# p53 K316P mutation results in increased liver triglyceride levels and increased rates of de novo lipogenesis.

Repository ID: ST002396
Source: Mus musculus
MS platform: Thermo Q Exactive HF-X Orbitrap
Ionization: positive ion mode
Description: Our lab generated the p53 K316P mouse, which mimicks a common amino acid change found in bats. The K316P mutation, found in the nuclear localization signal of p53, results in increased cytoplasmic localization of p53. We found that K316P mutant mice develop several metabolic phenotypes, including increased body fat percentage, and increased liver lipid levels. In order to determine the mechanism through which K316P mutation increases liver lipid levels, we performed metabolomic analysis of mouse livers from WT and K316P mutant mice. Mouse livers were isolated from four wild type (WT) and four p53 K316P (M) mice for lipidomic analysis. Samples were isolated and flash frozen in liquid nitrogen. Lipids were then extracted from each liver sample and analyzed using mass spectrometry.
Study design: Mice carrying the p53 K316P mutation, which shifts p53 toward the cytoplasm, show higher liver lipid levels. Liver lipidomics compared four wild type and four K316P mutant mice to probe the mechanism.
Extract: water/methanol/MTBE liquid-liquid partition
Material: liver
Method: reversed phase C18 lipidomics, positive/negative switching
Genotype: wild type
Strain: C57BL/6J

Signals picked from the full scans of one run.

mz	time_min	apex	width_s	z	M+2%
711.5661	10.25	3.4e7	6	1	-
1588.1332	10.25	3.1e7	6	1	69
570.5472	10.25	2.9e7	6	1	-
1584.1323	10.25	2.4e7	6	1	64
1522.0851	10.25	1.1e7	5	1	-
788.5452	10.25	7.5e6	14	-	-
1512.0979	10.25	5.4e6	6	-	-
1635.2070	10.25	3.5e6	13	-	-
797.5093	10.25	3.4e6	9	-	-
1474.0653	10.28	3.0e7	5	1	38
361.2738	10.28	2.6e7	6	1	-
364.2610	10.28	2.4e7	5	1	-
609.5244	10.28	2.1e7	6	1	-
1492.0699	10.28	2.1e7	6	1	-
1579.1863	10.28	1.7e7	5	1	34
746.5114	10.28	1.7e7	6	1	-
1466.0578	10.28	1.6e7	6	1	-
1497.0784	10.28	1.0e7	5	1	-
776.5204	10.28	9.5e6	5	1	-
266.2842	10.28	9.2e6	5	-	-
1537.0620	10.28	8.9e6	5	-	-
1501.0864	10.28	7.9e6	5	-	-
886.6312	10.28	7.8e6	5	-	-
387.2895	10.28	7.3e6	8	-	-
484.2823	10.28	6.2e6	5	-	-
1490.0601	10.28	6.2e6	5	-	-
639.5340	10.28	5.5e6	8	1	-
718.5728	10.28	5.0e6	10	-	-
1581.0947	10.28	4.0e6	5	-	-
591.5350	10.28	3.9e6	5	-	-
1657.1967	10.28	3.6e6	8	-	-
330.2790	10.28	3.4e6	5	-	-
863.6355	10.30	2.4e7	9	1	-
776.5590	10.30	2.3e7	8	1	-
780.5538	10.30	1.8e7	9	-	-
872.5583	10.30	1.1e7	13	1	-
1564.1357	10.30	8.7e6	8	1	-
1654.1821	10.30	6.7e6	5	-	-
1342.9284	10.32	3.0e7	5	1	-
337.2736	10.32	2.8e7	6	1	-
242.2842	10.32	2.5e7	30	-	-
723.5106	10.32	2.1e7	5	-	-
680.4791	10.32	1.8e7	5	-	-
667.5294	10.32	1.6e7	5	1	-
439.2034	10.32	1.2e7	5	-	-
684.5559	10.32	1.1e7	5	-	-
624.5078	10.32	8.4e6	5	-	-
368.4251	10.32	7.3e6	8	1	-
327.0780	10.32	7.1e6	5	-	-
1090.7593	10.32	5.0e6	26	1	-
780.6321	10.32	4.6e6	6	-	-
1429.8589	10.32	4.6e6	5	-	-
703.5763	10.32	4.5e6	6	-	-
1455.8773	10.32	2.9e6	8	-	-
655.5665	10.34	2.2e7	5	1	-
1626.1479	10.34	2.1e7	5	1	-
1184.8387	10.34	3.2e6	6	-	-
677.5500	10.36	2.8e7	6	1	-
1610.1094	10.36	2.0e7	4	-	-
1518.1497	10.36	1.7e7	5	1	-
573.4879	10.36	1.1e7	8	-	-
1492.1370	10.36	9.8e6	5	-	-
778.5705	10.36	5.0e6	6	-	-
311.2581	10.36	4.5e6	6	-	-
1609.1973	10.38	1.4e7	5	-	-
730.5395	10.38	1.2e7	6	1	-
218.6755	10.40	1.2e7	10	-	-
589.5187	10.40	5.8e6	13	-	-
341.3049	10.40	3.9e6	11	-	-
816.6081	10.42	5.1e6	8	-	-
496.3403	10.42	4.9e6	8	-	-
804.6621	10.42	4.6e6	8	-	-
202.7745	10.44	4.9e6	6	-	-
520.5089	10.49	2.1e7	5	-	-
848.5560	10.49	6.4e6	13	-	-
1578.1432	10.51	2.9e7	17	1	-
550.6286	10.51	1.4e7	9	1	-
655.5659	10.53	2.4e7	5	1	-
783.6382	10.53	2.0e7	6	1	-
757.6224	10.53	1.9e7	6	1	-
794.6059	10.53	8.0e6	5	-	-
1634.2144	10.55	2.3e7	6	1	-
787.0067	10.55	1.6e7	8	-	-
218.6722	10.55	1.2e7	23	-	-
524.3709	10.57	9.2e6	8	-	-
792.3424	10.57	4.5e6	9	-	-
1505.1340	10.62	6.7e6	6	-	-
330.2790	10.64	2.0e7	9	1	-
310.3103	10.64	1.4e7	9	1	-
361.2737	10.64	6.3e6	8	-	-
822.6361	10.66	3.4e7	6	-	-
1558.0718	10.66	1.8e7	6	1	-
482.3239	10.66	6.8e6	6	-	-
869.6738	10.66	4.9e6	6	-	-
1604.1615	10.68	3.2e7	6	1	-
791.6145	10.68	2.4e7	6	-	-
684.5562	10.68	2.2e7	6	1	14
385.2738	10.68	1.6e7	8	1	-
339.2894	10.68	1.6e7	6	-	-
667.5300	10.68	1.4e7	6	1	-
